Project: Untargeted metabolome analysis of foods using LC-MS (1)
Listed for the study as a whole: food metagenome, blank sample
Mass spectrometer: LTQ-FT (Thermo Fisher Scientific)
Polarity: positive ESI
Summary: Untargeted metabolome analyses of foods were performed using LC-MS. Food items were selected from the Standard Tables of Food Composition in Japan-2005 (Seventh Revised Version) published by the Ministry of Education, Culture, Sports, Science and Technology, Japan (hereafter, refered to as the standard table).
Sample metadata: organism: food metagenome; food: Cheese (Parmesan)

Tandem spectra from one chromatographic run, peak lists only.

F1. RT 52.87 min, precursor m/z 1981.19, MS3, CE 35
1966.7412 (100), 1955.1992 (71), 1964.2502 (57), 1953.2759 (52), 1962.3201 (52), 1961.0791 (47), 1969.6743 (40), 1946.6985 (28), 1888.3513 (26), 1944.0813 (23), 1934.6326 (21), 1933.9241 (20), 1947.8137 (19), 1877.5984 (19), 1967.4407 (19), 1975.1392 (18), 1896.1877 (17), 1973.6477 (17), 1977.4749 (16), 1899.0120 (15), 1976.1057 (13), 1915.9580 (12), 1837.5115 (12), 1979.4717 (11), 1978.5127 (10), 1945.6599 (10), 1920.2275 (9), 1866.2507 (9)

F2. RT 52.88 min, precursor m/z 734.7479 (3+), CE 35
685.1518 (100), 573.4359 (62), 1145.6594 (61), 1027.2689 (39), 908.5156 (30), 1991.1531 (29), 1995.3303 (29), 1057.6177 (28), 1146.7573 (19), 1979.2054 (19), 1997.4808 (19), 583.4875 (15), 1046.5768 (14), 523.9231 (13), 475.2558 (13), 864.5413 (12), 809.5124 (11), 1058.5775 (9), 1989.1901 (9), 909.5706 (9), 1974.1985 (9), 529.4694 (8), 1969.1034 (8), 454.7720 (7), 1939.5505 (7), 1912.5553 (7), 1993.4969 (7), 1953.4962 (7)

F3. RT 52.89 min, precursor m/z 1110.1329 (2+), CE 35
1999.0203 (100), 1969.3961 (67), 1985.0304 (62), 1991.9691 (52), 1982.6418 (29), 1997.9602 (28), 1942.1786 (26), 1921.5419 (26), 1994.6720 (24), 1974.5330 (23), 1990.3108 (20), 1956.5302 (19), 1955.5353 (19), 1996.0492 (16), 1972.6760 (16), 1939.5387 (15), 1954.8805 (14), 1865.8290 (14), 1987.6371 (13), 1965.1129 (12), 1971.7405 (12), 1977.5675 (11), 1927.5280 (10), 1924.7069 (10), 1916.6085 (9), 1945.2473 (9), 1999.9098 (9), 1975.6615 (9)

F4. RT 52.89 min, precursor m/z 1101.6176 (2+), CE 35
1146.6978 (100), 1058.6001 (67), 1996.1456 (65), 1057.6091 (60), 1145.6953 (56), 1942.6365 (47), 1059.6536 (42), 1977.1827 (35), 1988.7208 (32), 1985.6300 (29), 1147.8030 (28), 1885.0748 (20), 1920.4716 (19), 1027.7303 (18), 1991.0619 (17), 1983.6351 (17), 1956.9752 (16), 1917.2023 (14), 1047.6736 (12), 1834.4490 (12), 1728.9044 (12), 1965.3617 (11), 1963.4254 (11), 1898.1207 (11), 1966.3005 (11), 1128.8068 (10), 1127.7002 (10), 1819.9510 (10)

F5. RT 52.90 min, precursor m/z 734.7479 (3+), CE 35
685.3580 (100), 1994.9294 (67), 573.5417 (64), 1027.4595 (55), 1145.6499 (51), 1146.7732 (42), 908.4896 (33), 1984.6155 (29), 1944.4230 (25), 1057.6385 (23), 909.6362 (18), 1058.7046 (16), 524.0248 (14), 864.7892 (13), 1992.8575 (13), 1046.6479 (12), 583.3896 (12), 475.2309 (12), 1961.8754 (12), 1028.1685 (11), 810.5080 (8), 1998.1979 (8), 1964.6184 (8), 1047.7882 (8), 1966.9847 (7), 978.0163 (7), 809.5458 (7), 1979.5668 (7)

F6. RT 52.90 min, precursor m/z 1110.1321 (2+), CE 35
1974.3300 (100), 1987.3556 (67), 1978.2626 (55), 1968.9919 (53), 1983.7228 (44), 1994.1331 (28), 1981.7162 (26), 1973.1790 (26), 1966.5071 (21), 1920.5095 (15), 1999.6859 (11), 1943.6886 (11), 1952.8998 (11), 1967.2770 (10), 1977.4474 (10), 1975.3068 (9), 1908.7670 (9), 1979.3074 (9), 1982.7958 (8), 1961.0001 (8), 1937.5511 (8), 1929.4784 (8), 1945.0868 (7), 1817.0398 (7), 1942.8005 (7), 1954.9006 (7), 1998.9779 (6), 1991.0730 (6)

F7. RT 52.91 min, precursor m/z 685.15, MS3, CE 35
573.3937 (100), 524.1346 (93), 583.4926 (33), 326.1555 (30), 454.8264 (22), 574.0176 (16), 652.0853 (16), 415.6017 (15), 404.9401 (12), 453.2216 (9), 474.1543 (7)

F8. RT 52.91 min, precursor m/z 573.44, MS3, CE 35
523.8388 (100), 564.4557 (30), 517.0726 (12), 421.3110 (10), 522.3300 (6), 559.6656 (6), 525.2889 (5), 496.2720 (4), 503.9902 (4), 438.1215 (3), 397.3524 (3)

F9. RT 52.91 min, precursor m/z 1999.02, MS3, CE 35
1962.6409 (100), 1988.1882 (97), 1925.0190 (96), 1995.0159 (91), 1987.4670 (82), 1979.8530 (53), 1990.2451 (44), 1965.2312 (41), 1957.8655 (40), 1992.9807 (32), 1997.1482 (31), 1946.9351 (30), 1942.0649 (26), 1921.9541 (24), 1935.9607 (22), 1939.3447 (19), 1951.6399 (18), 1961.8352 (18), 1900.1760 (18), 1894.9648 (18), 1943.4602 (17), 1869.4133 (16), 1925.8489 (14), 1972.4709 (12), 1911.8342 (11), 1991.7922 (11), 1918.7266 (9), 1986.1355 (9)

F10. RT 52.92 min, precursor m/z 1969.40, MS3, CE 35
1914.8049 (100), 1942.9932 (83), 1947.9519 (83), 1931.0847 (77), 1912.6326 (76), 1965.8049 (65), 1961.7400 (59), 1823.9976 (58), 1903.4919 (54), 1928.8191 (51), 1917.3191 (37), 1929.7795 (36), 1871.2942 (36), 1895.0688 (35), 1933.0232 (33), 1955.9172 (32), 1944.4084 (29), 1940.9221 (28), 1915.7273 (25), 1950.8542 (24), 1866.3181 (21), 1950.0876 (20), 1922.3206 (19), 1949.0042 (19), 1952.0491 (19), 1962.8125 (19), 1836.5020 (18), 1840.2974 (17)

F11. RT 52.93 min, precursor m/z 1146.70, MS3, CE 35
1128.7490 (100), 1118.8953 (95), 1127.7267 (69), 851.7440 (63), 834.9406 (33), 610.2328 (31), 821.7744 (30), 945.1576 (29), 1033.8229 (29), 849.8091 (25), 638.5157 (23), 816.2432 (22), 838.8984 (22), 988.6465 (22), 1129.6949 (19), 936.9950 (19), 785.2584 (17), 373.2398 (16), 835.8007 (16), 508.1809 (16), 538.5938 (14), 703.1279 (14), 915.7570 (14), 620.4968 (14), 735.6124 (13), 817.4690 (13), 1032.5640 (12), 1110.7472 (12)

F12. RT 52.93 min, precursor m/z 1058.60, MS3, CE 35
583.4220 (100), 909.6133 (74), 892.1804 (73), 908.3789 (72), 810.5206 (67), 584.2128 (55), 798.7867 (42), 455.3398 (39), 781.8769 (32), 924.5829 (25), 487.4415 (22), 681.3079 (20), 730.5613 (19), 493.2904 (19), 764.7072 (16), 874.5142 (16), 843.3284 (16), 1041.5839 (15), 453.2273 (15), 712.5385 (12), 472.4163 (12), 330.6179 (11), 634.4119 (10), 456.5782 (8), 441.1987 (7), 567.2251 (7)

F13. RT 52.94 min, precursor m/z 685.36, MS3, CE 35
573.3489 (100), 523.7246 (85), 652.1212 (83), 583.5448 (75), 622.1118 (36), 441.6170 (29), 454.9266 (29), 573.9506 (29), 553.6204 (25), 554.6419 (24), 326.4797 (23), 642.6518 (21), 474.3192 (18), 524.3398 (17), 424.7874 (17), 564.8821 (16), 457.3165 (15), 190.3163 (14), 440.7555 (14), 650.5040 (13), 395.5178 (11), 461.8637 (10), 291.0457 (8), 575.4924 (8), 298.1578 (7)

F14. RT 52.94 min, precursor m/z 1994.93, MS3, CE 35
1947.4751 (100), 1980.4526 (68), 1974.3718 (55), 1919.3821 (45), 1983.4585 (44), 1961.7537 (36), 1991.6985 (33), 1968.4441 (33), 1923.1755 (30), 1915.3845 (29), 1966.1067 (22), 1795.8762 (21), 1986.1165 (18), 1909.5754 (18), 1920.4250 (17), 1936.6150 (17), 1902.4731 (17), 1989.6753 (16), 1962.8328 (15), 1982.0676 (14), 1981.1943 (14), 1901.2131 (14), 1925.0881 (13), 1951.3850 (12), 1933.6941 (12), 1910.6685 (12), 1972.9915 (11), 1939.3938 (11)

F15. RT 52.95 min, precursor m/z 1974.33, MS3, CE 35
1971.8887 (100), 1914.7417 (35), 1971.0286 (18), 1958.4917 (16), 1929.5190 (15), 1856.3538 (14), 1961.9456 (12), 1957.1492 (10), 1966.4197 (7), 1959.9958 (7), 1945.5952 (7), 1947.3643 (6), 1901.0591 (6), 1930.7302 (6), 1886.0505 (6), 1905.2214 (6), 1906.0930 (5), 1935.9102 (5), 1968.8230 (5), 1933.5322 (4), 1916.0750 (4), 1963.1541 (4), 1908.9192 (4), 1942.1101 (4), 1909.9187 (4), 1882.6658 (4), 1873.7209 (3), 1911.1082 (3)

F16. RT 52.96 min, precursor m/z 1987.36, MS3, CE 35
1948.6689 (100), 1983.7207 (43), 1939.8655 (36), 1981.7683 (27), 1942.8850 (23), 1918.3157 (23), 1984.6687 (22), 1919.5159 (22), 1982.9929 (18), 1921.5869 (15), 1970.6511 (15), 1953.0842 (13), 1973.5505 (13), 1954.2781 (12), 1972.2793 (11), 1931.0569 (10), 1961.1970 (10), 1956.8000 (10), 1941.2380 (9), 1937.8987 (9), 1926.4558 (9), 1934.0569 (8), 1969.2280 (7), 1925.5129 (7), 1963.9797 (7), 1965.2305 (7), 1933.2888 (7), 1928.1331 (7)

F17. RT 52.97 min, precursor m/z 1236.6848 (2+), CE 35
1998.5465 (100), 1982.6575 (81), 1983.9611 (64), 1954.8851 (61), 1948.7587 (50), 1974.2260 (41), 1990.7496 (37), 1984.5968 (35), 1943.4720 (35), 1941.7899 (34), 1994.3411 (34), 1976.8796 (30), 1961.6227 (25), 1987.9613 (24), 1978.1830 (23), 1969.5253 (19), 1920.3553 (19), 1973.3556 (19), 1980.7170 (19), 1986.9309 (18), 1968.8312 (17), 1907.4500 (16), 1975.2208 (16), 1997.2166 (14), 1972.2360 (12), 1939.2185 (12), 1985.7941 (12), 1937.5909 (11)

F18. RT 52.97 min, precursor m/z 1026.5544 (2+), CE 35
1246.7729 (100), 1317.7676 (86), 806.4481 (59), 735.4523 (58), 1561.9047 (26), 944.1700 (23), 1318.7517 (20), 1247.8868 (17), 1147.7307 (11), 1997.5563 (10), 905.4478 (9), 491.3459 (8), 1562.9886 (8), 807.4816 (8), 1982.2499 (7), 1000.7563 (5), 1199.5256 (5), 641.3108 (5), 1926.9086 (5), 736.4728 (4), 1962.8695 (4), 894.5962 (4), 1991.3440 (4), 935.6467 (3), 1931.4960 (3), 1983.2506 (3), 1355.8558 (3), 1948.3458 (3)

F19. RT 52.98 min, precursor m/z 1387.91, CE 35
1298.1619 (100), 1294.0748 (89), 1252.4561 (48), 1141.6804 (48), 925.4646 (47), 1142.5475 (41), 1353.5975 (41), 1324.6194 (35), 1370.6619 (25), 832.0251 (24), 599.4783 (24), 1159.8403 (24), 1369.6965 (23), 791.3219 (21), 1069.7900 (19), 1329.0695 (19), 1346.7361 (15), 993.3855 (14), 1174.3938 (9), 488.5272 (8)

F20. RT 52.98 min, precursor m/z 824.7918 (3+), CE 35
1987.4391 (100), 1958.6925 (51), 1984.0997 (24), 1965.9518 (22), 1936.5258 (19), 1988.4291 (16), 944.5173 (15), 1948.8431 (13), 1995.1722 (12), 1989.2550 (12), 1992.0521 (10), 1983.4514 (9), 1954.7257 (8), 939.6765 (7), 1997.6283 (7), 1944.0028 (6), 920.1204 (6), 1966.8561 (6), 1996.8785 (6), 1938.2361 (5), 1993.6610 (5), 812.5568 (4), 810.8657 (4), 1967.4910 (4), 1892.4952 (4), 1963.9548 (4), 1911.8068 (4), 930.1949 (4)

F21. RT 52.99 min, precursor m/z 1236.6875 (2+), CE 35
1924.0143 (100), 1957.5458 (79), 1983.4808 (40), 1973.0140 (35), 1993.4332 (34), 1998.0242 (30), 1893.1960 (28), 1946.2595 (27), 1943.7831 (23), 1923.1741 (21), 1975.3344 (21), 1959.8298 (19), 1966.5691 (19), 1981.9374 (18), 1985.4177 (18), 1961.7445 (16), 1979.0310 (14), 1984.5291 (14), 1914.5485 (13), 1932.5912 (12), 1992.5287 (12), 1936.5676 (12), 1978.1920 (12), 1928.1731 (12), 1928.8136 (11), 1995.7902 (10), 1994.5129 (9), 1917.1366 (9)

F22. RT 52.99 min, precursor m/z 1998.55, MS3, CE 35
1990.1592 (100), 1991.7385 (32), 1994.9963 (30), 1949.9438 (21), 1954.8816 (20), 1914.6157 (14), 1993.0920 (13), 1964.8540 (11), 1935.4805 (10), 1967.8796 (10), 1916.0129 (9), 1966.5815 (8), 1970.5715 (8), 1982.7778 (7), 1952.4929 (5), 1978.8140 (4), 1939.1970 (4), 1909.5254 (4), 1985.3472 (4), 1995.9509 (4), 1969.0525 (4), 1958.5042 (3), 1854.2390 (3), 1893.7427 (3)

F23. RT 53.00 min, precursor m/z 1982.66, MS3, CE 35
1905.4373 (100), 1973.9534 (36), 1980.7656 (36), 1977.1863 (36), 1977.8235 (27), 1973.2009 (27), 1979.0623 (26), 1922.3567 (24), 1944.5874 (19), 1882.2896 (17), 1954.5103 (17), 1941.8855 (15), 1961.8755 (15), 1844.0361 (14), 1916.4060 (14), 1976.3992 (13), 1932.2698 (11), 1927.9119 (11), 1969.2434 (10), 1913.7908 (10), 1926.6243 (9), 1917.3013 (9), 1963.6992 (9), 1962.6787 (8), 1953.4280 (8), 1972.2961 (8), 1964.7957 (8), 1968.1670 (8)

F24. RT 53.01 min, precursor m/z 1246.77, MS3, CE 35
1218.8682 (100), 1147.8071 (17), 890.6841 (5), 1131.5753 (3), 1229.7184 (3)

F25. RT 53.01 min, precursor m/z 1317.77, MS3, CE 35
1289.7562 (100), 1246.8728 (23), 1300.9270 (8), 1245.7932 (6), 1272.8564 (5), 961.6871 (5), 1230.8655 (5), 1218.7604 (4), 933.6830 (4)

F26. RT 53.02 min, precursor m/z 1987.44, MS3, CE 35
1982.4392 (100), 1930.3779 (57), 1954.2068 (44), 1984.0227 (41), 1976.5986 (37), 1934.4973 (35), 1970.1641 (33), 1977.3967 (28), 1978.3806 (28), 1943.0681 (23), 1947.0237 (23), 1973.1875 (22), 1937.1116 (21), 1980.2773 (19), 1945.4148 (13), 1975.1155 (13), 1960.9719 (12), 1926.5930 (11), 1949.2791 (11), 1952.1978 (11), 1931.7290 (10), 1890.8462 (9), 1957.5393 (9), 1964.0332 (8), 1956.5173 (8), 1958.3899 (7), 1928.8811 (7), 1933.1331 (7)

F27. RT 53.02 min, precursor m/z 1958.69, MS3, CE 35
1956.4065 (100), 1895.7903 (89), 1948.2766 (40), 1950.1938 (36), 1935.1208 (33), 1910.1843 (24), 1955.5754 (23), 1883.3376 (23), 1932.1423 (22), 1951.5354 (22), 1901.1001 (21), 1949.4507 (19), 1945.8406 (18), 1740.5520 (18), 1853.4399 (16), 1931.0920 (15), 1818.1057 (15), 1920.0703 (15), 1913.6619 (14), 1934.1724 (13), 1936.7317 (12), 1943.2507 (12), 1952.6931 (11), 1855.8789 (11), 1940.7429 (11), 1915.3430 (9), 1928.8762 (8), 1898.6099 (7)

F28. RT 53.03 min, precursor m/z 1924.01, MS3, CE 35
1924.0144 (100), 1913.2280 (54), 1919.0840 (41), 1921.9868 (37), 1883.5173 (34), 1885.7783 (26), 1850.7886 (25), 1906.7710 (23), 1912.3472 (23), 1900.3948 (16), 1895.8318 (16), 1903.1453 (14), 1920.1638 (11), 1766.7656 (11), 1921.2717 (10), 1871.7346 (10), 1890.2742 (7), 1884.3157 (7), 1791.0044 (7), 1847.5457 (6), 1914.0430 (6), 1917.3872 (5), 1649.6807 (5), 1775.5200 (5), 1794.2717 (5), 1792.7407 (5), 1584.3547 (5), 1867.6804 (5)

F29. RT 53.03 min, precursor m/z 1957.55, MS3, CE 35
1937.6287 (100), 1942.6111 (96), 1898.3142 (73), 1955.7229 (70), 1829.5359 (60), 1951.3945 (51), 1947.2222 (47), 1872.9651 (46), 1934.3645 (46), 1870.4419 (46), 1936.5872 (42), 1919.1111 (40), 1917.8362 (37), 1927.0874 (33), 1940.0710 (30), 1908.0959 (29), 1944.2542 (28), 1909.9895 (23), 1892.8574 (21), 1900.3804 (21), 1910.7598 (21), 1858.9744 (16), 1904.7986 (15), 1844.8035 (15), 1799.2849 (14), 1889.5891 (13), 1945.0510 (12), 1952.4092 (11)

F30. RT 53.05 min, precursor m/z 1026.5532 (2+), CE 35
1246.7856 (100), 1317.7968 (95), 806.4301 (63), 735.4420 (53), 1994.9158 (45), 1318.7958 (33), 1998.5487 (33), 1247.8729 (30), 1561.9939 (24), 944.1548 (21), 807.5768 (13), 1975.0134 (12), 491.2969 (12), 1147.6934 (12), 736.5233 (10), 1563.0874 (8), 1990.4757 (7), 1000.7405 (7), 905.5142 (7), 1997.0575 (6), 1972.0370 (5), 1973.1731 (5), 1966.8049 (5), 1148.6301 (4), 1995.9724 (4), 1983.6198 (4), 1933.6677 (4), 894.6824 (4)

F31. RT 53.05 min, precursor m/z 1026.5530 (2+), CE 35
1246.7816 (100), 1317.8148 (95), 806.5243 (52), 735.5473 (45), 1561.9475 (25), 944.0277 (19), 1987.6771 (18), 1920.5934 (17), 1985.5182 (13), 1147.8479 (12), 1976.0286 (12), 1977.8468 (11), 491.2926 (11), 1959.7097 (8), 1963.8732 (8), 1973.9865 (7), 1994.1593 (7), 1979.3651 (7), 905.5243 (6), 1996.7146 (6), 1999.6998 (6), 1949.8040 (6), 1918.8416 (6), 1199.5789 (5), 1355.8470 (4), 853.5236 (4), 1971.1946 (4), 894.6565 (4)

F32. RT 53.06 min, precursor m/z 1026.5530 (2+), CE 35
1318.8031 (100), 1247.8141 (96), 1246.7864 (85), 1317.7896 (75), 806.4579 (73), 735.4069 (63), 944.7159 (36), 807.4165 (33), 736.4077 (28), 1562.8899 (27), 1948.7255 (24), 1936.7919 (20), 1988.4148 (16), 1561.8647 (15), 1991.0978 (15), 1976.0963 (13), 1319.9012 (12), 491.3430 (12), 1148.6694 (11), 1895.8553 (10), 1147.6908 (9), 943.9641 (9), 905.4558 (9), 1248.9082 (9), 1000.7056 (7), 1563.9817 (7), 1986.2551 (7), 1990.4330 (6)

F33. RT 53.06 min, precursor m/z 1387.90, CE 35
484.3836 (100), 1179.6901 (82), 1343.4402 (81), 1185.1996 (61), 828.6906 (60), 1324.5735 (54), 1070.9597 (47), 998.4032 (47), 1309.7778 (45), 1158.7957 (41), 1273.5747 (38), 584.2858 (33), 1108.5483 (26), 704.1096 (24), 1141.7664 (24), 1224.6973 (22), 1185.8928 (15), 789.7919 (15), 864.9164 (14), 1175.7534 (13), 664.4119 (12)

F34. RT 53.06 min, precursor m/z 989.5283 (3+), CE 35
1081.2592 (100), 1116.7915 (87), 1998.1213 (32), 806.3986 (30), 1238.7263 (29), 735.4579 (23), 1979.2540 (13), 1973.7365 (12), 1912.2015 (11), 1031.7185 (10), 1916.8727 (9), 1239.3594 (7), 1988.4186 (6), 1972.0172 (6), 1996.6373 (5), 1836.7556 (5), 1930.3961 (5), 1975.7118 (5), 1351.8052 (4), 1995.8612 (4), 1919.6473 (4), 491.3648 (3), 1965.5940 (3), 1977.1830 (3), 934.8007 (3), 1989.2528 (3), 884.7256 (3), 1966.8676 (3)

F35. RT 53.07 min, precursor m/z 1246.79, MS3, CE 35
1218.7705 (100), 1147.8738 (16), 1147.0897 (5)

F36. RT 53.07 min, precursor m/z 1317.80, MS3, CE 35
1289.8750 (100), 1246.9767 (14), 1246.3615 (7), 961.5590 (6), 1300.8419 (6), 1218.9523 (5), 1147.7053 (5), 1230.9282 (3), 1245.6638 (3)

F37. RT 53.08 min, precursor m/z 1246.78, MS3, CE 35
1218.8728 (100), 1147.8849 (11), 1147.1222 (9), 1201.8047 (6), 890.5707 (3), 1202.8986 (3)

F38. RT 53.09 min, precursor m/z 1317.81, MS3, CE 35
1289.8356 (100), 1246.7181 (20), 1218.7831 (9), 1300.7607 (8), 1147.7144 (7), 961.6553 (6), 1245.7356 (5), 853.7645 (4), 1273.8146 (4)

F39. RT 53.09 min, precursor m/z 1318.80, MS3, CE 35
1290.9575 (100), 1290.3308 (35), 1247.8536 (12), 1246.8158 (8), 1219.2830 (8), 1231.8660 (6), 1274.9701 (5), 1301.8778 (4), 1273.9198 (4), 1301.2197 (3), 1219.9824 (3)

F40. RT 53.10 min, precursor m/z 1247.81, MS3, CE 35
1219.8929 (100), 1218.7566 (21), 1148.7098 (15), 1147.7627 (7), 891.6267 (5)

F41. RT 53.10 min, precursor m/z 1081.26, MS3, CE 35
1031.7015 (100), 1067.3328 (33), 1017.5217 (16), 884.6141 (14), 1058.7869 (13), 1063.9998 (11), 958.4666 (7), 1024.7744 (7), 687.3635 (6), 1023.0209 (6), 550.4493 (5), 862.9547 (5), 944.3881 (5), 1049.7173 (4), 935.6379 (4), 895.5123 (4), 591.3698 (4), 1010.0979 (4), 841.6661 (3), 990.4578 (3)

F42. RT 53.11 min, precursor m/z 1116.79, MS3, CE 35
1081.1632 (100), 1102.7131 (38), 1031.7456 (33), 1099.3871 (23), 1072.3875 (18), 1067.2705 (16), 1085.9751 (16), 1022.7742 (13), 1094.0457 (8), 1094.7307 (8), 922.1460 (8), 961.7346 (8), 1028.5176 (8), 1081.9081 (6), 816.2854 (6), 958.5988 (6), 1103.3674 (6), 1060.1497 (6), 981.6079 (6), 1043.8694 (6), 1051.8956 (6), 1053.3302 (5), 1017.5337 (5), 454.2149 (5), 734.4962 (5), 1062.6827 (4), 979.0559 (4), 1107.7778 (4)

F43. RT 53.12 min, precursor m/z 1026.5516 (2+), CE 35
1246.7769 (100), 1317.7872 (96), 806.4684 (60), 735.4075 (51), 1318.9117 (26), 1561.9064 (26), 944.2776 (25), 1247.7527 (24), 1147.6722 (15), 491.3426 (9), 905.5406 (9), 1562.8486 (8), 1960.4865 (8), 807.4828 (8), 736.3928 (7), 1969.8795 (7), 1989.7338 (7), 1000.6467 (6), 1977.6429 (5), 570.3525 (5), 1945.5538 (5), 1148.6792 (4), 853.5720 (4), 1983.8132 (4), 1994.7579 (4), 1903.4691 (4), 1990.7722 (4), 894.5123 (3)

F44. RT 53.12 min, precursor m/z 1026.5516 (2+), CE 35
1246.8397 (100), 1317.7756 (89), 806.5144 (60), 1987.8458 (42), 735.4575 (39), 1951.6827 (26), 1561.9106 (20), 944.0981 (18), 1995.7577 (15), 1955.1467 (15), 1996.4193 (14), 1147.7610 (14), 1989.6267 (14), 1984.7081 (14), 1991.3134 (13), 1932.8488 (12), 1956.4989 (12), 1913.4059 (12), 491.3651 (11), 905.5078 (10), 1911.2131 (10), 1918.9225 (7), 1961.7058 (7), 1947.3186 (6), 1993.9949 (5), 1952.4075 (5), 1817.8622 (5), 1995.1376 (4)

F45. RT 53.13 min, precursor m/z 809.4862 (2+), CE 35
1145.5690 (100), 801.0355 (39), 640.9790 (35), 1146.1885 (31), 781.5677 (31), 697.5353 (29), 1225.1036 (28), 979.9631 (28), 1066.7140 (28), 558.4983 (26), 583.3422 (21), 1591.5292 (21), 572.5119 (20), 565.3134 (17), 501.2135 (17), 581.6418 (15), 473.4032 (14), 439.2704 (14), 792.4968 (13), 879.2721 (12), 1218.4500 (12), 774.2948 (12), 696.6266 (11), 302.2313 (11), 497.6583 (10), 995.0317 (10), 663.5371 (9), 679.2285 (9)

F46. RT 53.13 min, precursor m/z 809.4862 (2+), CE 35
1145.7002 (100), 473.3715 (52), 1046.5790 (15), 572.4134 (10), 1127.6682 (8), 743.9158 (6), 1146.6719 (4)

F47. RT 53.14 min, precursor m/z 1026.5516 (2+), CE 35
1246.7413 (100), 1317.7701 (91), 1318.8213 (77), 806.4033 (76), 1247.7637 (74), 735.4189 (68), 944.4747 (38), 807.4526 (32), 736.3984 (27), 1562.9292 (25), 1561.8727 (20), 1985.1466 (16), 1147.6860 (15), 491.3524 (10), 905.3885 (10), 1947.2809 (10), 1319.8624 (9), 1920.4879 (9), 1000.6218 (8), 1148.6755 (8), 1248.8925 (8), 1993.8792 (7), 1983.5707 (7), 1965.6312 (6), 1979.4806 (6), 1996.5096 (6), 1998.1405 (6), 1938.6749 (5)

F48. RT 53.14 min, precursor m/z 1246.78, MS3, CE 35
1218.7668 (100), 1147.6571 (23), 1229.8243 (4), 1202.6863 (4), 1119.8976 (3)

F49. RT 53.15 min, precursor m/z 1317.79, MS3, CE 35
1289.8608 (100), 1246.8331 (14), 1300.8955 (9), 1246.2048 (7), 961.6302 (6), 1218.7290 (5), 1231.0449 (5), 1273.8164 (4)

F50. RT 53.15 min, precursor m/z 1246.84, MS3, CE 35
1218.8706 (100), 1147.5762 (31), 1218.2616 (10), 890.6974 (4)

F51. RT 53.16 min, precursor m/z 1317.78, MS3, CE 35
1289.8247 (100), 1245.8690 (14), 1230.8904 (12), 1246.9325 (12), 1300.1780 (8), 1218.9388 (7), 1257.1099 (4), 961.5228 (4)
